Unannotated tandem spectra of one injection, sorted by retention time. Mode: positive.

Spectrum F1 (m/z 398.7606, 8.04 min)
#ProductMz, I
86.0978, 3
103.0524, 3
124.9997, 6
136.9921, 3
163.0129, 15
181.0330, 3
184.0726, 11
192.1136, 3
258.0478, 3
263.0620, 3
295.1989, 8
296.2925, 15
313.2040, 18
319.1933, 27
320.2001, 9
331.2172, 15
337.2028, 100
338.2040, 25
339.2302, 3
355.2154, 26
356.2182, 8
357.2205, 3

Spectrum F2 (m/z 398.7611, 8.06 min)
#ProductMz, I
86.0937, 5
87.0995, 3
105.0033, 4
124.9973, 14
146.9989, 4
163.0139, 8
179.9817, 3
184.0733, 27
186.0715, 3
216.9771, 4
239.0927, 4
283.2607, 4
295.1894, 5
313.1978, 6
319.1937, 33
320.2048, 5
331.2129, 12
337.2020, 100
338.2076, 25
355.2142, 26
356.2203, 7
360.2170, 3

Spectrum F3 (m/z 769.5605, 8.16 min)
#ProductMz, I
146.9813, 10
184.0723, 100
185.0756, 4
575.5038, 4
576.5073, 2
597.4850, 11
598.4908, 4
721.4802, 9
722.4797, 4
758.5665, 7
759.5720, 4

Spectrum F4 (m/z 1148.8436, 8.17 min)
#ProductMz, I
146.9818, 5
184.0720, 100
185.0764, 6
575.4971, 3
597.4857, 10
598.4825, 6
721.4811, 16
722.4777, 7
758.5657, 32
759.5699, 15
760.5740, 4
780.5526, 49
781.5546, 19
782.5604, 7

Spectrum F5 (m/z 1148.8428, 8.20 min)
#ProductMz, I
146.9798, 8
184.0722, 100
185.0766, 8
186.0771, 3
575.5070, 5
597.4850, 12
598.4897, 4
721.4748, 17
722.4785, 9
758.5693, 38
759.5690, 20
760.5771, 3
780.5491, 49
781.5540, 23
782.5596, 9
783.5622, 2

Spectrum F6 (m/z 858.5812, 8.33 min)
#ProductMz, I
184.0721, 100
185.0761, 6
283.0196, 3
313.2728, 3
599.5003, 4
601.5161, 3
675.5132, 18
676.5196, 6
677.5189, 3
799.5069, 16
800.5068, 6
855.5598, 4
856.5670, 6
858.5784, 16

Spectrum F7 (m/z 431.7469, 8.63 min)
#ProductMz, I
98.9860, 9
124.9995, 58
140.9851, 29
153.9882, 9
154.9969, 10
163.0154, 78
166.9990, 13
168.9812, 16
174.9903, 15
176.9822, 10
177.0191, 9
179.0110, 9
181.0274, 17
184.0727, 100
186.9892, 10
189.0039, 20
201.0026, 14
209.0129, 23
211.0219, 15
227.0002, 9
382.1699, 12
419.2542, 32

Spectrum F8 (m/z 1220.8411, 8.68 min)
#ProductMz, I
124.9997, 2
146.9818, 4
184.0723, 100
185.0770, 10
186.0764, 2
550.3339, 2
623.5027, 4
645.4843, 16
646.4874, 6
647.4853, 3
748.4876, 2
769.4778, 23
770.4775, 10
771.4865, 2
806.5668, 37
807.5688, 20
808.5823, 4
828.5513, 43
829.5522, 25
830.5598, 5

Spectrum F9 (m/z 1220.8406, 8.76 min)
#ProductMz, I
104.1072, 2
146.9840, 4
184.0719, 100
185.0751, 8
186.0793, 3
198.0874, 3
503.3292, 2
623.5045, 7
624.5093, 4
645.4809, 12
646.4856, 9
769.4788, 23
770.4765, 7
771.4834, 4
784.5890, 3
806.5673, 34
807.5748, 19
808.5811, 6
812.5443, 3
828.5493, 50
829.5522, 32
830.5574, 9

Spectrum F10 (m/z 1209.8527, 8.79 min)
#ProductMz, I
146.9805, 11
184.0721, 100
185.0766, 7
623.5043, 6
629.4779, 2
645.4862, 16
646.4917, 7
747.4966, 8
748.5079, 2
753.4549, 3
769.4832, 14
770.4774, 8
780.5363, 4
784.5861, 11
785.5821, 7
806.5688, 38
807.5730, 21
808.5671, 4
820.5728, 2
828.5474, 38
829.5529, 22
830.5558, 6

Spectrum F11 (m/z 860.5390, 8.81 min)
#ProductMz, I
184.0727, 100
185.0734, 6
313.2731, 6
599.5049, 12
600.5053, 3
601.5154, 6
677.4739, 13
678.4800, 6
679.4886, 2
801.4655, 7
802.4731, 5
803.4835, 2
858.5839, 5

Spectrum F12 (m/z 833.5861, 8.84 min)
#ProductMz, I
146.9811, 7
184.0722, 100
185.0756, 7
625.5122, 3
646.4880, 11
647.4932, 14
648.4977, 4
770.4796, 5
771.4830, 9
772.4878, 3
829.5531, 4
830.5581, 12
831.5635, 5
833.5862, 4

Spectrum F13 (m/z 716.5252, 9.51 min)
#ProductMz, I
184.0715, 58
239.2378, 4
252.2677, 18
263.2340, 5
264.2672, 100
265.2715, 17
282.2790, 14
306.2750, 5
313.2708, 4
337.2732, 8
383.3282, 3
506.4885, 4
507.4928, 3
518.4918, 20
519.4932, 9
520.5064, 6
536.5037, 10
537.5004, 5
575.5029, 51
576.5054, 16
577.5042, 6
698.5517, 4

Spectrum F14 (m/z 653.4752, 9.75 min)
#ProductMz, I
107.0873, 2
128.0510, 3
130.0814, 2
148.1171, 2
178.1306, 3
184.0747, 4
190.1642, 3
252.2667, 6
264.2701, 13
265.2708, 9
267.1290, 2
283.2850, 3
285.0918, 3
317.2089, 19
318.2111, 5
369.3400, 2
373.2285, 11
454.3589, 2
591.3448, 2
649.4721, 3
651.4487, 4
653.4744, 100

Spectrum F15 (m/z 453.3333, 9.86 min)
#ProductMz, I
174.9865, 3
184.0751, 4
187.0363, 100
187.1901, 3
188.0401, 15
193.0725, 3
199.1794, 3
205.0472, 5
206.0489, 3
213.1025, 4
258.1000, 3
270.2035, 3
451.2709, 3
453.3308, 15

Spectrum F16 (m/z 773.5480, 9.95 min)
#ProductMz, I
120.9659, 6
184.0723, 100
185.0775, 8
333.2007, 9
355.0671, 7
369.3512, 13
383.3294, 6
403.1752, 6
405.1930, 6
407.1941, 5
478.3186, 6
515.2979, 7
517.3099, 9
627.4632, 5
628.4734, 6
629.4730, 9
729.4922, 6
731.5011, 8
732.5004, 5
770.5233, 8
771.5386, 74
773.5419, 80

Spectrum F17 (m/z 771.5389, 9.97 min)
#ProductMz, I
104.1084, 4
127.0823, 5
137.1315, 4
161.1323, 5
164.0117, 6
184.0733, 100
185.0709, 4
247.2450, 4
294.2117, 4
307.2964, 3
333.2039, 9
369.3528, 15
370.3556, 5
383.3294, 3
405.1948, 4
439.3426, 4
516.3013, 5
627.4525, 9
628.4559, 4
653.4869, 3
769.5240, 22
771.5391, 84

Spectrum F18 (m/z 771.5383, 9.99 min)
#ProductMz, I
123.1143, 6
124.9998, 4
135.1174, 5
184.0723, 100
293.2089, 5
333.2060, 8
369.3484, 7
370.3512, 5
389.1878, 5
390.1910, 5
403.1736, 4
461.3274, 7
515.2946, 6
627.4420, 5
627.5165, 3
628.4578, 5
632.6475, 3
633.5263, 4
729.4858, 5
756.5444, 5
769.5245, 11
771.5352, 79

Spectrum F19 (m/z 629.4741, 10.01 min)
#ProductMz, I
95.0872, 1
156.0911, 1
179.1396, 3
199.2161, 1
223.0630, 2
277.2121, 1
300.0712, 1
313.2737, 2
314.2812, 1
317.2061, 26
318.2110, 5
339.2903, 3
351.2464, 1
355.0650, 3
358.0567, 1
369.3592, 1
373.2352, 11
374.2366, 3
375.2299, 1
555.0052, 1
627.4785, 1
629.4732, 100

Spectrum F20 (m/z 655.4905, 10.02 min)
#ProductMz, I
165.1256, 1
179.1324, 1
195.0583, 2
227.1272, 2
253.2772, 2
264.2727, 1
265.2688, 3
266.2701, 2
275.2673, 2
277.2185, 2
283.3221, 2
284.2851, 2
295.2234, 1
317.2065, 23
318.2117, 6
339.2846, 2
369.3510, 3
373.2340, 12
467.3742, 2
507.4022, 6
653.3856, 8
655.4900, 100

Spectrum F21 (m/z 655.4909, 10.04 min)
#ProductMz, I
153.1236, 2
164.1108, 1
187.1090, 1
227.1240, 1
264.2679, 3
265.2673, 5
278.2209, 1
283.2896, 1
294.2208, 1
313.2728, 2
317.2082, 23
318.2102, 10
320.2287, 2
339.2855, 3
352.2510, 2
369.3467, 3
370.3540, 2
373.2330, 18
374.2366, 4
507.4061, 4
653.3913, 5
655.4896, 100

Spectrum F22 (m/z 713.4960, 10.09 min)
#ProductMz, I
89.0607, 1
107.0881, 2
111.1179, 1
151.1109, 2
179.1419, 2
184.0706, 3
277.2121, 3
317.2056, 16
318.2062, 3
333.2007, 1
369.3515, 4
383.3305, 6
384.3410, 4
397.2939, 3
419.2855, 3
457.2514, 8
458.2521, 2
589.4827, 3
611.4667, 25
612.4628, 10
711.5081, 1
713.4976, 100

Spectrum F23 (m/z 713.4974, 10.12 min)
#ProductMz, I
184.0708, 4
239.2435, 3
277.2145, 7
278.2184, 2
317.2086, 12
341.1243, 3
355.0707, 3
368.3377, 2
369.3487, 5
383.3304, 10
384.3327, 4
397.2935, 4
419.2839, 3
457.2557, 9
458.2588, 4
589.4821, 3
611.4681, 17
612.4609, 8
613.4675, 4
615.4888, 2
629.0892, 2
713.4960, 100

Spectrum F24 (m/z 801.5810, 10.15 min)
#ProductMz, I
146.9809, 4
164.0059, 5
184.0715, 61
185.0754, 3
335.2206, 5
336.2226, 3
431.2267, 2
432.2147, 3
489.3580, 4
490.3575, 3
543.3224, 3
545.3456, 8
546.3492, 3
621.4886, 13
629.4706, 10
630.4738, 3
631.4896, 3
745.4736, 6
746.4832, 3
757.5154, 3
799.5623, 47
801.5814, 100

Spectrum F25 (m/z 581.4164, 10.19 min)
#ProductMz, I
107.0817, 5
135.1184, 5
141.0997, 5
159.0784, 8
163.0336, 14
185.0818, 4
193.0482, 4
195.0642, 29
196.0621, 4
213.0719, 99
214.0764, 4
215.0697, 8
233.2232, 5
242.1990, 5
254.2049, 6
296.2989, 4
299.1590, 5
328.3483, 4
367.3303, 4
383.3123, 5
482.4782, 5
581.4177, 100

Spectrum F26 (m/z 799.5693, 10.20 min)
#ProductMz, I
81.0710, 2
164.0091, 5
184.0732, 56
293.2098, 5
317.2088, 3
333.2037, 10
334.2029, 3
369.3447, 3
430.1877, 2
489.3587, 4
543.3318, 9
544.3286, 3
627.4553, 6
629.4266, 3
653.4724, 2
659.5421, 6
703.6489, 2
757.5095, 11
758.5144, 4
796.5334, 3
797.5500, 16
799.5679, 100

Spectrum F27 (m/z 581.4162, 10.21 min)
#ProductMz, I
148.1180, 4
163.0360, 9
195.0614, 24
196.0686, 3
203.1797, 4
213.0719, 100
213.1495, 5
214.0804, 6
286.0143, 3
367.3346, 3
369.3404, 5
402.2256, 4
579.4277, 4
581.4180, 69

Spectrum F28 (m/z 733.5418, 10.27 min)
#ProductMz, I
93.0681, 3
104.1083, 2
107.0855, 4
111.1170, 2
121.0279, 2
121.0640, 3
133.1021, 3
147.1180, 5
184.0723, 100
185.0753, 8
225.1041, 2
227.1192, 2
352.2062, 3
369.3519, 6
383.3296, 32
384.3317, 6
636.5349, 2
731.5319, 5
733.5361, 24

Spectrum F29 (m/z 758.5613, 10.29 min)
#ProductMz, I
109.0652, 5
161.1307, 7
179.1462, 6
184.0726, 100
185.0714, 7
193.1884, 5
223.0603, 5
241.1949, 5
288.1947, 5
299.2063, 5
369.3505, 15
371.2042, 6
374.2205, 5
375.2037, 9
389.1875, 8
391.2056, 5
393.2200, 8
461.2716, 5
477.3123, 5
479.3354, 5
755.5267, 16
756.5331, 10

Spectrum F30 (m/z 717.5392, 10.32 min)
#ProductMz, I
83.0867, 9
123.1130, 10
165.1736, 6
173.1543, 7
184.0728, 25
184.1325, 6
299.0612, 6
319.2212, 16
332.1860, 7
333.2004, 14
335.2179, 20
336.2191, 9
369.3560, 10
383.3290, 20
384.3365, 10
385.3432, 7
459.2690, 7
613.4753, 22
614.4877, 12
714.5186, 15
715.5123, 99
717.5403, 100

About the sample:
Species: Mus musculus
Acquired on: impact
Study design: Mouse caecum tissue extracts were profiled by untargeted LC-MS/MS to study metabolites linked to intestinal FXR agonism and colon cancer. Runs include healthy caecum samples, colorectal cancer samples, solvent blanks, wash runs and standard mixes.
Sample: health: colorectal cancer; method: C18 RP-UHPLC, Bruker Maxis Impact, positive ESI; extract: methanol-water (1:1); material: caecum tissue
Study: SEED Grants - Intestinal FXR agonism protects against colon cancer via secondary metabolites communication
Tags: SEED Grants, Mouse, GNPS, Metabolomics
